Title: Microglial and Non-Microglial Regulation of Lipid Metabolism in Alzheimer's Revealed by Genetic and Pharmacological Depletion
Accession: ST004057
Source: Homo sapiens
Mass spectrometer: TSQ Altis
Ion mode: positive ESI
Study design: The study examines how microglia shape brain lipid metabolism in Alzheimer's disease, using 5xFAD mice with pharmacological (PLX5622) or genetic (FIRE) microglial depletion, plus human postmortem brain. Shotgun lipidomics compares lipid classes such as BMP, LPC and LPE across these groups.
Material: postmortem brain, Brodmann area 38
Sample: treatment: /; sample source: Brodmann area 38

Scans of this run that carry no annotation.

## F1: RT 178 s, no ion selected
```
737.714,100%
653.729,22%
819.763,15%
738.792,14%
793.920,12%
736.679,11%
740.418,6%
822.001,6%
826.584,5%
847.753,5%
```

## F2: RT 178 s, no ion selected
```
738.852,100%
737.690,56%
710.584,29%
654.614,19%
819.681,18%
821.500,17%
653.585,15%
655.417,8%
709.500,4%
```

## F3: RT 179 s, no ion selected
```
737.683,100%
738.765,50%
819.786,44%
820.917,37%
739.645,23%
837.262,15%
824.000,11%
846.833,11%
833.667,8%
825.833,7%
```

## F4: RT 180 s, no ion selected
```
737.937,100%
738.665,89%
709.833,47%
819.710,47%
821.998,47%
735.750,38%
653.586,32%
820.941,25%
732.167,22%
736.516,18%
```

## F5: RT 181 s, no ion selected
```
737.676,100%
653.543,56%
738.584,48%
819.885,40%
848.694,39%
736.631,20%
847.667,17%
765.711,16%
739.752,15%
834.917,11%
```

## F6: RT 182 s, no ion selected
```
737.737,100%
738.710,80%
736.752,35%
819.670,31%
735.367,24%
821.852,23%
736.000,22%
765.840,12%
739.885,9%
813.667,8%
```

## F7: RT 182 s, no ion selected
```
737.698,100%
736.711,39%
653.751,35%
738.728,26%
827.502,24%
735.417,18%
820.870,15%
765.875,14%
817.750,13%
739.417,13%
```

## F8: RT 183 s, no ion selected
```
737.688,100%
819.503,79%
848.834,60%
736.753,31%
835.834,30%
765.667,28%
821.852,27%
820.875,27%
833.707,14%
849.833,12%
```

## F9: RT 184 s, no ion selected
```
737.689,100%
765.942,45%
820.625,39%
835.788,30%
740.003,27%
724.583,23%
822.917,20%
843.835,20%
819.833,19%
856.500,17%
```

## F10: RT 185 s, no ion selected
```
737.630,100%
736.579,87%
738.804,52%
818.000,23%
834.057,21%
656.584,20%
740.000,20%
834.917,9%
709.667,7%
766.918,5%
```

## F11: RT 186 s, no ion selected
```
785.500,100%
737.805,77%
709.747,77%
760.585,72%
710.419,58%
819.001,51%
834.890,33%
763.751,33%
757.917,32%
819.726,25%
```

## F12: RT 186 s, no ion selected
```
737.659,100%
846.833,11%
738.804,10%
818.835,9%
820.908,8%
821.870,6%
820.083,6%
765.723,5%
766.668,5%
739.421,5%
```
